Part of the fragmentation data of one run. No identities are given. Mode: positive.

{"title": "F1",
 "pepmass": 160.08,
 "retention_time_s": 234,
 "peak_mz": [98.9064, 100.0116, 108.9034, 114.0662, 118.0879, 118.9326, 132.1048, 141.9752, 142.8777, 150.9261],
 "height": [97, 115, 79, 371, 324, 54, 49, 999, 233, 560]}

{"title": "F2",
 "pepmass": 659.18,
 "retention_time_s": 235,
 "peak_mz": [451.0254, 471.8426, 538.6669, 597.4069, 615.1899, 623.0241, 625.8148, 640.3172, 641.1343, 642.0227],
 "height": [124, 106, 112, 139, 318, 392, 114, 213, 999, 411]}

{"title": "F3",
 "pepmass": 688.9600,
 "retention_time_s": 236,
 "peak_mz": [487.2825, 501.3539, 607.7937, 626.9760, 643.9882, 645.3152, 656.1758, 670.1580, 671.0947, 672.1434],
 "height": [96, 102, 129, 136, 253, 227, 132, 999, 704, 190]}

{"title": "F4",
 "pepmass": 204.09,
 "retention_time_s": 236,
 "peak_mz": [125.8820, 137.9774, 144.0188, 158.0706, 159.9773, 161.9386, 167.9762, 176.1013, 185.9840, 186.9930],
 "height": [341, 64, 92, 94, 64, 89, 287, 186, 999, 203]}

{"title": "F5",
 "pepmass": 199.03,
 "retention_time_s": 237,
 "peak_mz": [82.9323, 92.8850, 96.9692, 138.0611, 139.1421, 153.1052, 157.9592, 162.9308, 181.0660, 182.0908],
 "height": [186, 173, 326, 157, 224, 147, 424, 154, 999, 166]}

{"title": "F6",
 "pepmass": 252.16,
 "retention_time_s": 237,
 "peak_mz": [164.0551, 178.1371, 190.0936, 192.0475, 206.0753, 206.9989, 208.2540, 216.0701, 234.1507, 235.1937],
 "height": [68, 41, 69, 66, 60, 51, 58, 44, 999, 100]}

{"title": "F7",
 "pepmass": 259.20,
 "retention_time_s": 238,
 "peak_mz": [111.9319, 138.0167, 182.0968, 200.0417, 212.9846, 214.0986, 214.9769, 231.1694, 241.0279, 241.9413],
 "height": [717, 107, 69, 253, 132, 112, 124, 153, 999, 505]}

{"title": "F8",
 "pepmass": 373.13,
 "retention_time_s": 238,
 "peak_mz": [275.0150, 327.0803, 328.0671, 329.1468, 330.0646, 336.1543, 337.0970, 354.0702, 355.0572, 356.0701],
 "height": [81, 111, 150, 114, 68, 152, 108, 421, 999, 442]}

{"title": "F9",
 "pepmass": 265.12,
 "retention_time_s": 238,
 "peak_mz": [203.2326, 205.2082, 205.9971, 219.0539, 221.1493, 229.1668, 233.1519, 237.0880, 247.1017, 248.0695],
 "height": [36, 31, 27, 106, 151, 44, 28, 62, 999, 83]}

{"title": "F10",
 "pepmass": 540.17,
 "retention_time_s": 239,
 "peak_mz": [451.0132, 460.1640, 486.0775, 494.2031, 496.2381, 504.2107, 505.0299, 521.2546, 522.1215, 523.1484],
 "height": [39, 43, 41, 58, 173, 117, 140, 128, 999, 255]}

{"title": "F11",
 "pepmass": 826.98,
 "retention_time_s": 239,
 "peak_mz": [744.1809, 764.4010, 772.5485, 782.3891, 789.1453, 795.5870, 808.1797, 809.0029, 809.5580, 810.3964],
 "height": [298, 198, 230, 349, 162, 199, 999, 583, 412, 257]}

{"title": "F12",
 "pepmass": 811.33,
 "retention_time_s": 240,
 "peak_mz": [504.9179, 589.1597, 713.2503, 721.2435, 723.1902, 731.2443, 740.0587, 753.1772, 793.1360, 794.2791],
 "height": [135, 179, 141, 136, 148, 302, 313, 173, 999, 268]}

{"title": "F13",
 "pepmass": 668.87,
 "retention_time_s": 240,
 "peak_mz": [480.9479, 588.9620, 604.8317, 622.1938, 624.3165, 632.2452, 633.0890, 650.1235, 651.0333, 659.8823],
 "height": [114, 115, 116, 113, 292, 125, 348, 999, 898, 147]}

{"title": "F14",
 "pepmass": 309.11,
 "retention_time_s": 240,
 "peak_mz": [247.1892, 248.0833, 263.0609, 264.1198, 265.1001, 273.0439, 290.0520, 291.0919, 291.9911, 309.1082],
 "height": [57, 61, 121, 77, 103, 77, 315, 999, 170, 104]}

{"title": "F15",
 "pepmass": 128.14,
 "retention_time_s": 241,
 "peak_mz": [72.0052, 82.8670, 84.0076, 84.9067, 85.9066, 97.0018, 99.0571, 100.9648, 109.9305, 110.9548],
 "height": [63, 592, 48, 40, 85, 28, 40, 79, 72, 999]}

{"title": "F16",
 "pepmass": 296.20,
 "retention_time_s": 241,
 "peak_mz": [153.0820, 232.2744, 234.0937, 236.0901, 250.0776, 252.1191, 260.0570, 268.2032, 278.0782, 279.0735],
 "height": [72, 61, 47, 91, 85, 94, 97, 53, 999, 288]}

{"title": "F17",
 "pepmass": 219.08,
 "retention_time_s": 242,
 "peak_mz": [145.9725, 158.0714, 160.1602, 172.9956, 176.0302, 177.1413, 191.2199, 200.1930, 201.0163, 201.9348],
 "height": [999, 88, 106, 99, 706, 169, 293, 196, 458, 277]}

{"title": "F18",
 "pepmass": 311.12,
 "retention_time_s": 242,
 "peak_mz": [249.1418, 250.9944, 251.9770, 265.0630, 267.0050, 274.9893, 279.0232, 283.1428, 293.0365, 294.0484],
 "height": [59, 82, 63, 162, 132, 82, 47, 41, 999, 228]}

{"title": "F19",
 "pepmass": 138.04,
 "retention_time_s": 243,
 "peak_mz": [94.9750, 95.9730, 97.0095, 98.0875, 109.9965, 111.0808, 120.0267, 121.0904, 123.0423],
 "height": [128, 895, 317, 44, 587, 421, 762, 999, 21]}

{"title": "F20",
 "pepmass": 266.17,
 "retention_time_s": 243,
 "peak_mz": [204.1498, 206.1026, 219.9655, 220.9364, 222.0165, 230.1279, 237.9222, 248.1196, 249.0799, 257.2482],
 "height": [48, 91, 159, 37, 155, 65, 90, 999, 172, 50]}

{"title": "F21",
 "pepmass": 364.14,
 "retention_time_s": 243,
 "peak_mz": [302.0178, 305.1528, 318.1081, 319.1425, 320.2596, 328.0658, 328.8969, 345.1105, 346.1003, 347.0848],
 "height": [58, 68, 162, 107, 136, 81, 70, 303, 999, 479]}

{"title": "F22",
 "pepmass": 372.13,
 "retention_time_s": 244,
 "peak_mz": [286.2113, 325.2126, 326.0227, 327.1224, 328.0541, 336.1281, 337.0408, 353.0205, 354.0043, 355.0124],
 "height": [87, 77, 187, 79, 131, 164, 85, 219, 999, 393]}

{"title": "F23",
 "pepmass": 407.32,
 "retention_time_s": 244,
 "peak_mz": [345.1475, 361.1874, 362.0061, 363.1008, 364.2124, 371.1233, 372.1793, 379.0059, 389.0823, 390.1010],
 "height": [132, 101, 89, 117, 71, 129, 86, 51, 999, 565]}

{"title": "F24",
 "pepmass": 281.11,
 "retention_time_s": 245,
 "peak_mz": [219.0775, 220.0251, 235.1163, 236.1537, 237.0851, 253.0125, 262.0955, 263.0317, 264.0980, 281.1125],
 "height": [88, 84, 284, 111, 152, 106, 225, 999, 254, 191]}

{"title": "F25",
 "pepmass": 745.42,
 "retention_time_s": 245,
 "peak_mz": [298.2019, 359.2990, 619.4019, 640.5832, 683.1213, 699.3544, 701.0643, 709.6033, 727.2282, 728.2827],
 "height": [88, 83, 88, 97, 100, 95, 150, 213, 999, 211]}

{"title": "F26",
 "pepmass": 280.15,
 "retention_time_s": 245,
 "peak_mz": [205.9861, 218.0538, 220.0914, 234.0478, 235.1538, 236.0776, 238.1696, 252.1313, 262.0690, 262.9805],
 "height": [63, 65, 181, 270, 130, 178, 85, 75, 999, 221]}

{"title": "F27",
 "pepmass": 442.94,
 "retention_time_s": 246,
 "peak_mz": [379.0025, 396.0034, 396.9268, 398.0234, 399.1483, 406.0249, 407.0067, 424.0696, 425.0146, 426.0110],
 "height": [73, 124, 264, 288, 80, 101, 284, 945, 999, 250]}

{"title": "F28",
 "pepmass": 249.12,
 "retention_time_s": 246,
 "peak_mz": [112.0172, 203.1593, 204.1385, 205.1868, 207.0156, 213.1814, 221.1887, 231.0599, 232.0509, 240.2787],
 "height": [119, 160, 120, 169, 120, 71, 150, 999, 279, 74]}

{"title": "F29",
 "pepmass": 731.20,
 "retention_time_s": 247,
 "peak_mz": [436.9884, 578.7429, 627.4163, 643.0977, 680.8256, 685.1864, 687.1156, 695.2146, 712.4653, 713.0998],
 "height": [160, 183, 143, 154, 160, 165, 217, 157, 580, 999]}

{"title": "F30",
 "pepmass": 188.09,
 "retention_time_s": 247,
 "peak_mz": [126.0155, 128.0098, 141.9855, 145.9456, 152.0327, 160.0865, 161.0609, 167.0104, 169.9335, 171.0273],
 "height": [104, 140, 229, 130, 56, 134, 49, 42, 999, 182]}

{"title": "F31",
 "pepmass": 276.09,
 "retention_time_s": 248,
 "peak_mz": [216.1361, 216.9437, 230.0709, 232.1103, 234.0733, 240.0854, 248.1538, 257.1089, 258.0909, 258.9391],
 "height": [108, 92, 252, 131, 110, 97, 94, 110, 999, 208]}

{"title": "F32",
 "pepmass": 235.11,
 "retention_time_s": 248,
 "peak_mz": [175.0473, 179.0403, 189.1153, 191.1377, 193.2031, 202.9350, 205.2056, 207.0401, 217.0795, 218.1020],
 "height": [84, 192, 84, 120, 35, 30, 63, 87, 999, 126]}

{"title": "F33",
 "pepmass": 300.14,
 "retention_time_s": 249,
 "peak_mz": [240.2048, 241.0654, 254.0799, 256.0643, 264.1252, 264.9732, 271.9577, 281.1697, 282.0543, 283.0143],
 "height": [70, 52, 89, 68, 101, 23, 56, 119, 999, 150]}

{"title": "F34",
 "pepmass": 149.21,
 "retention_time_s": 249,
 "peak_mz": [86.0597, 86.9245, 92.0876, 105.9282, 107.0097, 119.1231, 121.0729, 127.1476, 131.0289, 131.8528],
 "height": [392, 850, 173, 278, 308, 182, 686, 393, 999, 452]}

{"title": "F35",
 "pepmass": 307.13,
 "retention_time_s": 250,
 "peak_mz": [244.1618, 245.1303, 261.0247, 262.1301, 263.1002, 271.0427, 279.1532, 288.2379, 289.0980, 290.0775],
 "height": [72, 107, 149, 79, 150, 79, 103, 183, 999, 315]}

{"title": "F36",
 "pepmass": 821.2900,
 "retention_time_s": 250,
 "peak_mz": [340.0742, 496.8001, 627.9478, 636.0443, 667.5757, 733.7412, 776.9205, 784.5646, 803.0923, 803.6720],
 "height": [446, 250, 258, 362, 538, 419, 254, 310, 999, 280]}

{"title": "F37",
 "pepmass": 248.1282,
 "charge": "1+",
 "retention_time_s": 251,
 "peak_mz": [187.9879, 189.1107, 202.0441, 204.1579, 212.0603, 216.1401, 230.1160, 231.0048],
 "height": [25, 20, 65, 28, 41, 21, 999, 88]}

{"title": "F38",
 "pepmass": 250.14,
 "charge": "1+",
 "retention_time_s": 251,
 "peak_mz": [190.2190, 204.1413, 206.1506, 208.1474, 214.0718, 218.0085, 222.2371, 231.1549, 232.0824, 233.0944],
 "height": [97, 120, 206, 101, 97, 93, 82, 90, 999, 185]}

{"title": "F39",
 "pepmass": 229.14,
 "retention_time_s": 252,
 "peak_mz": [115.9357, 129.0277, 146.8731, 168.9706, 182.9653, 184.0764, 193.1688, 201.0325, 210.9948, 212.0887],
 "height": [443, 75, 119, 53, 104, 64, 73, 113, 999, 112]}

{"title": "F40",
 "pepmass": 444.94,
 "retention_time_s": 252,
 "peak_mz": [383.0286, 398.2397, 399.0309, 399.9851, 401.0394, 408.0985, 408.9565, 426.1375, 427.0634, 428.0700],
 "height": [97, 76, 548, 297, 167, 96, 272, 999, 995, 280]}

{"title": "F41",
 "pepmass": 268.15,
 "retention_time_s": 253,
 "peak_mz": [194.1568, 208.2360, 222.0487, 223.0325, 224.1197, 232.2514, 240.1247, 250.1011, 251.0559, 268.1487],
 "height": [124, 59, 189, 43, 57, 72, 79, 999, 81, 107]}

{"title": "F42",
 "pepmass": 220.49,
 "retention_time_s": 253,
 "peak_mz": [161.0378, 174.1095, 175.0080, 176.0749, 177.0524, 192.1115, 193.0962, 202.0502, 203.0777, 204.0211],
 "height": [121, 270, 292, 141, 174, 162, 117, 873, 999, 194]}

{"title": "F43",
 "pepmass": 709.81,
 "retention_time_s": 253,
 "peak_mz": [522.4917, 546.1682, 646.9618, 663.1548, 665.3026, 666.1572, 674.1689, 691.1323, 692.0778, 693.0009],
 "height": [69, 64, 123, 77, 149, 171, 181, 562, 999, 158]}

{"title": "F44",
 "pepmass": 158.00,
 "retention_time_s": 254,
 "peak_mz": [98.0971, 102.0043, 106.9233, 112.1390, 115.9305, 116.9504, 126.1649, 130.0473, 139.9880, 141.0737],
 "height": [49, 109, 304, 67, 47, 999, 168, 53, 340, 97]}

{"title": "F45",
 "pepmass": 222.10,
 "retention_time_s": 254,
 "peak_mz": [101.9733, 129.9694, 147.9458, 162.0669, 176.1115, 178.0848, 179.9583, 198.9453, 202.9585, 204.0500],
 "height": [243, 66, 999, 59, 86, 65, 60, 118, 71, 512]}

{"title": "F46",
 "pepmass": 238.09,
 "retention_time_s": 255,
 "peak_mz": [176.0362, 178.0591, 178.9681, 187.1170, 192.1531, 193.0748, 194.2375, 210.1281, 220.0108, 221.0395],
 "height": [67, 48, 83, 39, 109, 62, 68, 57, 999, 135]}

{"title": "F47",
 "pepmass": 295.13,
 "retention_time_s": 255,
 "peak_mz": [233.1629, 236.1923, 249.0738, 250.0568, 251.0691, 252.1987, 259.2548, 276.1100, 277.0115, 278.0700],
 "height": [71, 66, 138, 97, 199, 47, 70, 174, 999, 204]}

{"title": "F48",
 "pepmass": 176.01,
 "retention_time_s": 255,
 "peak_mz": [102.1020, 116.0407, 130.0546, 131.1585, 133.1303, 134.0860, 148.0796, 152.9796, 157.9216, 159.0482],
 "height": [40, 105, 183, 41, 50, 40, 192, 36, 999, 111]}

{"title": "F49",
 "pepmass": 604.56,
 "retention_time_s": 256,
 "peak_mz": [515.8003, 551.2674, 559.1532, 560.1370, 561.2808, 568.0909, 569.0343, 586.0607, 587.0881, 595.1329],
 "height": [82, 99, 136, 96, 118, 165, 86, 999, 516, 144]}

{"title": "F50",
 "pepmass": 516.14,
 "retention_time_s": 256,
 "peak_mz": [452.2688, 454.1080, 455.1453, 470.0441, 470.9940, 472.2034, 472.9815, 480.8654, 498.0545, 498.9446],
 "height": [88, 180, 125, 159, 89, 217, 133, 363, 999, 582]}

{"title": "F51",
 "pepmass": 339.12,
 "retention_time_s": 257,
 "peak_mz": [277.0602, 280.2341, 293.0324, 294.1654, 295.1151, 303.0107, 307.0589, 320.1938, 321.0888, 322.0118],
 "height": [53, 44, 114, 107, 103, 73, 54, 161, 999, 196]}

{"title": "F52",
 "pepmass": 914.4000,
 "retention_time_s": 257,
 "peak_mz": [404.4010, 552.9520, 583.2600, 602.1885, 682.0961, 746.3989, 840.3792, 870.0957, 896.1336, 897.2525],
 "height": [175, 170, 284, 258, 219, 194, 195, 512, 999, 167]}

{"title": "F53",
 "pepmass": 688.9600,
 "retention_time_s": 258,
 "peak_mz": [601.3272, 626.3068, 643.0665, 644.2162, 645.2934, 648.4126, 652.9109, 670.1996, 671.1932, 672.0649],
 "height": [140, 146, 198, 149, 253, 175, 150, 999, 704, 159]}

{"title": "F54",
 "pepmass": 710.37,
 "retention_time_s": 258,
 "peak_mz": [262.2005, 476.9541, 664.1248, 666.2169, 674.0762, 674.8777, 691.6620, 692.2180, 692.9299, 694.4505],
 "height": [204, 203, 159, 389, 296, 228, 225, 839, 999, 179]}

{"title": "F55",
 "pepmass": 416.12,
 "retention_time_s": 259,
 "peak_mz": [354.2386, 362.9911, 370.1165, 371.1247, 372.2235, 380.0745, 381.0582, 397.1721, 398.1120, 399.0270],
 "height": [50, 44, 159, 51, 118, 115, 176, 72, 999, 452]}

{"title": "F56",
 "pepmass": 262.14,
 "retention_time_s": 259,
 "peak_mz": [174.1068, 202.0793, 216.0222, 216.9919, 218.0247, 226.2024, 234.1007, 244.1034, 245.1312, 247.0333],
 "height": [74, 103, 249, 75, 215, 95, 76, 999, 240, 78]}

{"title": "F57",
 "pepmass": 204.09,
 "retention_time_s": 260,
 "peak_mz": [125.9362, 137.9600, 143.9574, 158.0332, 160.0699, 162.0247, 168.0519, 176.0784, 186.0157, 187.0418],
 "height": [406, 83, 94, 80, 60, 184, 291, 145, 999, 70]}

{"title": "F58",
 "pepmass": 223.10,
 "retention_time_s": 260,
 "peak_mz": [101.9207, 103.0439, 129.9395, 146.9908, 148.0199, 149.0030, 177.0835, 179.9754, 204.0599, 204.9966],
 "height": [295, 39, 48, 59, 999, 220, 39, 69, 147, 259]}

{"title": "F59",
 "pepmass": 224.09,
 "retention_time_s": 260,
 "peak_mz": [102.0158, 148.0020, 148.9542, 150.0027, 163.9599, 177.9322, 181.9279, 205.0599, 205.9702, 209.1160],
 "height": [320, 600, 300, 999, 120, 126, 149, 274, 821, 134]}

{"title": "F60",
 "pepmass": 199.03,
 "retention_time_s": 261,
 "peak_mz": [80.9283, 82.8702, 96.9448, 110.9580, 120.9358, 157.8987, 163.1061, 167.0083, 181.0353, 182.0394],
 "height": [150, 328, 233, 154, 164, 552, 182, 326, 999, 171]}

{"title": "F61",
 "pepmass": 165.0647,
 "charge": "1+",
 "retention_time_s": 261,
 "peak_mz": [57.9042, 85.9270, 102.9191, 123.0598, 124.1107, 137.0532, 138.0950, 143.0107, 147.0620, 147.9756],
 "height": [999, 706, 880, 199, 151, 260, 124, 524, 321, 150]}

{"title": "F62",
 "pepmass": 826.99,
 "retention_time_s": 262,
 "peak_mz": [408.1446, 680.3723, 692.1536, 699.4132, 765.2363, 781.8139, 782.4736, 790.9594, 808.3715, 809.0544],
 "height": [223, 287, 219, 206, 214, 220, 232, 290, 999, 616]}

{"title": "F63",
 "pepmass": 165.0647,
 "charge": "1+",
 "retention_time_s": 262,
 "peak_mz": [85.8717, 91.9939, 102.9481, 119.8875, 123.9710, 138.0558, 144.0023, 148.0332, 148.9809, 151.1194],
 "height": [834, 188, 999, 441, 314, 376, 529, 778, 386, 190]}

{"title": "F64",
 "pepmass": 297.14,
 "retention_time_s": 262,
 "peak_mz": [235.0276, 238.2251, 251.0154, 252.1986, 253.1949, 261.1750, 278.1714, 279.1175, 280.0840, 288.0049],
 "height": [80, 79, 143, 83, 116, 143, 109, 999, 238, 72]}

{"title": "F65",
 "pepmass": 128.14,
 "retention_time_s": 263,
 "peak_mz": [59.0078, 71.9168, 82.9212, 83.8977, 84.8948, 85.9071, 99.9672, 100.9522, 109.9367, 110.9782],
 "height": [33, 83, 623, 60, 60, 66, 105, 112, 112, 999]}

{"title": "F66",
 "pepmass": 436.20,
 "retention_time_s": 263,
 "peak_mz": [222.0719, 364.1794, 374.0900, 390.2951, 392.2237, 400.3517, 408.1646, 418.1160, 419.1600, 427.2672],
 "height": [660, 165, 66, 78, 119, 304, 196, 999, 500, 66]}

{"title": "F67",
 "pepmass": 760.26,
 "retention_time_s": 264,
 "peak_mz": [284.1086, 450.9997, 590.0061, 597.0003, 696.2577, 709.1785, 714.0032, 716.2130, 742.1227, 750.8834],
 "height": [101, 137, 109, 105, 100, 108, 115, 305, 999, 125]}

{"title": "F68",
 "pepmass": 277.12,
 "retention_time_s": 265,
 "peak_mz": [204.0509, 216.0142, 231.0717, 232.1743, 233.1727, 235.0297, 241.0698, 249.0737, 259.0237, 260.0811],
 "height": [52, 59, 294, 92, 181, 101, 50, 57, 999, 196]}

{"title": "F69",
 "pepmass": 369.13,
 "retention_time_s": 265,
 "peak_mz": [307.1255, 308.9980, 323.0440, 324.2573, 325.2603, 332.9981, 350.0686, 351.1030, 352.0017, 359.7605],
 "height": [94, 101, 123, 112, 83, 176, 311, 999, 282, 57]}

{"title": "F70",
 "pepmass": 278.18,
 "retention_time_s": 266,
 "peak_mz": [214.1231, 218.1274, 232.2183, 233.0483, 234.2636, 235.1398, 242.1886, 250.1692, 260.0717, 261.0550],
 "height": [70, 98, 226, 77, 249, 70, 79, 101, 999, 465]}

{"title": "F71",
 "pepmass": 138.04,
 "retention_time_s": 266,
 "peak_mz": [81.8837, 82.9375, 95.9363, 96.9372, 98.0043, 109.9984, 110.9791, 116.0812, 120.1243, 121.0487],
 "height": [80, 128, 773, 580, 65, 672, 234, 71, 568, 999]}

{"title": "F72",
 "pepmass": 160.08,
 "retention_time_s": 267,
 "peak_mz": [87.9608, 98.0917, 99.9954, 114.1451, 114.8625, 117.9874, 119.0575, 127.9667, 141.9323, 143.0360],
 "height": [37, 146, 113, 97, 41, 54, 44, 36, 999, 59]}

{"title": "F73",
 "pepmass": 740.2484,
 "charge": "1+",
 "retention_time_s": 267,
 "peak_mz": [492.2284, 553.5321, 554.4044, 678.3381, 696.3580, 697.5455, 703.8861, 704.7687, 705.4067, 721.9932],
 "height": [131, 117, 119, 102, 218, 110, 198, 121, 139, 999]}

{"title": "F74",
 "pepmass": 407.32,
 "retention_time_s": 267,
 "peak_mz": [346.2020, 361.1516, 362.1598, 363.0674, 364.2432, 371.1637, 372.1673, 379.1607, 389.0911, 390.1916],
 "height": [48, 89, 52, 146, 54, 86, 105, 49, 999, 288]}

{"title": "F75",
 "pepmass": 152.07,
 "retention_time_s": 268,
 "peak_mz": [83.1148, 96.0588, 107.0378, 107.9643, 109.9055, 111.0467, 112.1074, 123.9954, 134.0538, 134.9688],
 "height": [109, 85, 467, 142, 999, 287, 149, 499, 603, 324]}

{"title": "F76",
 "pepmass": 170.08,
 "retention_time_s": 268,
 "peak_mz": [110.0166, 111.0763, 112.1108, 124.0358, 125.9131, 127.9373, 142.0531, 142.9796, 152.0255, 153.0680],
 "height": [151, 157, 71, 209, 74, 534, 176, 59, 999, 273]}

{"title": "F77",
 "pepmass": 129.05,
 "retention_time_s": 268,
 "peak_mz": [82.9542, 84.0669, 86.9720, 88.0559, 97.0334, 98.9741, 100.9204, 101.9828, 110.9733, 111.9701],
 "height": [999, 111, 134, 232, 131, 49, 203, 475, 642, 636]}

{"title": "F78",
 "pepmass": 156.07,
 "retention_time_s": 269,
 "peak_mz": [85.9722, 110.0036, 110.9996, 112.9397, 113.9724, 124.1030, 127.9790, 128.9706, 137.9759, 139.0152],
 "height": [252, 255, 82, 81, 941, 65, 409, 65, 999, 232]}

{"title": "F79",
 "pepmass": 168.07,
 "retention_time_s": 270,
 "peak_mz": [111.9472, 121.9321, 123.9003, 125.9070, 136.0038, 137.9499, 139.9524, 149.9374, 150.9360, 168.0690],
 "height": [96, 102, 61, 999, 56, 52, 175, 629, 131, 429]}

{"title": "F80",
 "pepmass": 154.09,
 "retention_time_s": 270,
 "peak_mz": [86.0154, 94.8944, 96.0820, 97.9407, 107.9384, 111.9212, 121.9906, 125.9273, 135.9364, 136.9522],
 "height": [67, 50, 81, 107, 118, 691, 61, 558, 999, 90]}

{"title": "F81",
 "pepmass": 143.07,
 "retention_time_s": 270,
 "peak_mz": [82.9396, 96.9747, 98.9803, 100.9605, 101.9457, 103.0357, 110.8782, 114.9525, 124.8788, 125.9887],
 "height": [98, 183, 52, 107, 115, 57, 999, 142, 841, 59]}

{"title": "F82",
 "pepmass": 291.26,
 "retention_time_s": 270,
 "peak_mz": [128.1034, 231.0436, 245.1176, 246.0047, 247.0154, 248.1736, 255.0900, 263.0184, 273.0021, 274.0672],
 "height": [198, 105, 205, 101, 115, 87, 111, 110, 999, 436]}

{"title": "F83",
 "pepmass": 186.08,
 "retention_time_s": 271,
 "peak_mz": [126.0095, 127.0193, 137.9312, 140.0903, 141.9789, 144.0216, 151.0489, 158.0270, 168.0311, 168.9424],
 "height": [221, 72, 51, 195, 87, 225, 36, 57, 999, 92]}

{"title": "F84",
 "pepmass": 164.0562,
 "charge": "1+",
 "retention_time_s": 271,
 "peak_mz": [89.9169, 108.0451, 118.0240, 121.0521, 121.8530, 135.9495, 145.9889, 146.9088],
 "height": [20, 28, 22, 25, 999, 215, 256, 158]}

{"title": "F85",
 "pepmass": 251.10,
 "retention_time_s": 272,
 "peak_mz": [171.1131, 205.1535, 206.1656, 207.0270, 208.0732, 209.2115, 223.1977, 232.1506, 233.1082, 234.0956],
 "height": [213, 90, 49, 75, 32, 33, 110, 267, 999, 95]}

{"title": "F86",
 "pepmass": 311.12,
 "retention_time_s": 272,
 "peak_mz": [236.1811, 249.0329, 251.1585, 265.0805, 266.1488, 267.0840, 275.1718, 283.1563, 293.0648, 294.0116],
 "height": [59, 79, 66, 102, 49, 129, 117, 51, 999, 157]}

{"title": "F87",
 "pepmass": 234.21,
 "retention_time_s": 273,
 "peak_mz": [128.9730, 156.1269, 174.1472, 188.0717, 190.0547, 192.1488, 202.1271, 206.0470, 216.0477, 217.0540],
 "height": [52, 140, 999, 74, 85, 68, 28, 47, 444, 94]}

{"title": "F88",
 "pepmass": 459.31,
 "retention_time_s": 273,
 "peak_mz": [397.0786, 413.0097, 414.1274, 415.2228, 416.1061, 423.1203, 423.9981, 424.9602, 441.0303, 442.0172],
 "height": [73, 142, 66, 188, 85, 206, 159, 72, 999, 713]}

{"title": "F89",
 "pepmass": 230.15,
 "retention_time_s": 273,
 "peak_mz": [97.9578, 117.0764, 126.0157, 170.0261, 184.1302, 186.1825, 187.9711, 201.9841, 212.0245, 212.9877],
 "height": [149, 35, 999, 63, 30, 47, 47, 136, 403, 133]}

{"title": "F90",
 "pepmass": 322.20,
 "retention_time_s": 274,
 "peak_mz": [122.0235, 122.9864, 192.1526, 208.0241, 276.0728, 278.0904, 286.1194, 294.2017, 304.1630, 305.0123],
 "height": [113, 157, 681, 206, 164, 122, 100, 185, 999, 224]}

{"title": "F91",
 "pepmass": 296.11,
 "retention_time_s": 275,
 "peak_mz": [232.0040, 234.0646, 236.0359, 250.0896, 252.0512, 260.2076, 277.1512, 278.0628, 279.0431, 296.1112],
 "height": [966, 74, 77, 755, 130, 104, 211, 999, 181, 153]}

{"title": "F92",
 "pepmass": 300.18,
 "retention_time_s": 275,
 "peak_mz": [240.2525, 254.1158, 255.1427, 256.1910, 258.2083, 264.0898, 264.9415, 272.1477, 282.0616, 283.1517],
 "height": [101, 178, 76, 102, 47, 166, 75, 47, 999, 258]}

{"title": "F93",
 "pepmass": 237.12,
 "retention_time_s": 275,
 "peak_mz": [166.1121, 177.0239, 190.9901, 192.2029, 192.9815, 195.0666, 209.1546, 219.0411, 219.9797, 228.1625],
 "height": [52, 93, 147, 51, 92, 117, 96, 999, 242, 66]}

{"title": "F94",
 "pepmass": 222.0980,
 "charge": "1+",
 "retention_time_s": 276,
 "peak_mz": [102.0044, 104.9468, 130.0890, 146.9723, 148.0189, 176.0845, 180.0541, 194.2143, 203.1496, 204.0527],
 "height": [246, 33, 52, 62, 999, 63, 122, 33, 40, 357]}

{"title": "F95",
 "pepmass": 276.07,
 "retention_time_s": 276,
 "peak_mz": [214.1347, 215.9819, 217.2117, 230.1001, 231.2368, 232.0478, 248.2203, 257.1897, 258.1314, 259.0204],
 "height": [64, 138, 86, 206, 80, 315, 69, 131, 999, 230]}

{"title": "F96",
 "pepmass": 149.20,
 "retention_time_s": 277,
 "peak_mz": [57.9608, 73.0000, 108.8451, 121.1066, 121.8375, 127.0071, 129.0445, 130.9661, 131.8990, 145.8871],
 "height": [999, 46, 84, 472, 133, 922, 39, 761, 130, 92]}

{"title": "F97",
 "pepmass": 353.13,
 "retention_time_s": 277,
 "peak_mz": [279.0561, 290.1915, 291.1509, 293.0728, 307.0343, 309.1126, 317.0909, 334.1436, 335.0492, 336.1862],
 "height": [48, 52, 52, 80, 119, 128, 96, 179, 999, 216]}

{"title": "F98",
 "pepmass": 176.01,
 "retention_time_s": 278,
 "peak_mz": [100.9711, 116.8865, 126.0158, 129.9779, 134.1316, 148.0730, 153.9040, 157.1377, 157.9299, 158.9664],
 "height": [53, 65, 87, 423, 69, 154, 69, 66, 999, 155]}

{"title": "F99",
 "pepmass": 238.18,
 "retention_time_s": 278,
 "peak_mz": [110.0260, 176.2055, 178.1183, 179.1952, 181.9816, 191.9913, 194.0539, 210.1206, 220.0753, 221.0476],
 "height": [40, 78, 59, 28, 27, 120, 70, 54, 999, 71]}

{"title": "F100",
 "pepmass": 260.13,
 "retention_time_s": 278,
 "peak_mz": [168.0930, 186.0894, 196.0891, 198.1851, 214.0771, 215.0485, 216.0211, 224.1672, 242.0447, 243.0336],
 "height": [90, 136, 163, 108, 270, 81, 142, 133, 999, 149]}

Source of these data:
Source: Spheciospongia vesparium
Mass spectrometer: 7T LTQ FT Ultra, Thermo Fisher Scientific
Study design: Dissolved organic matter in reef seawater was profiled to test how sponge metabolism changes its composition. Seawater entering (inhalant) and exiting (exhalent) two Caribbean sponge species was compared with off reef seawater.
Sample: treatment: exhalent seawater; method: reverse phase LC, positive ESI, FT-ICR; material: seawater dissolved organic matter extract; setting: near-shore hard bottom reef
Project: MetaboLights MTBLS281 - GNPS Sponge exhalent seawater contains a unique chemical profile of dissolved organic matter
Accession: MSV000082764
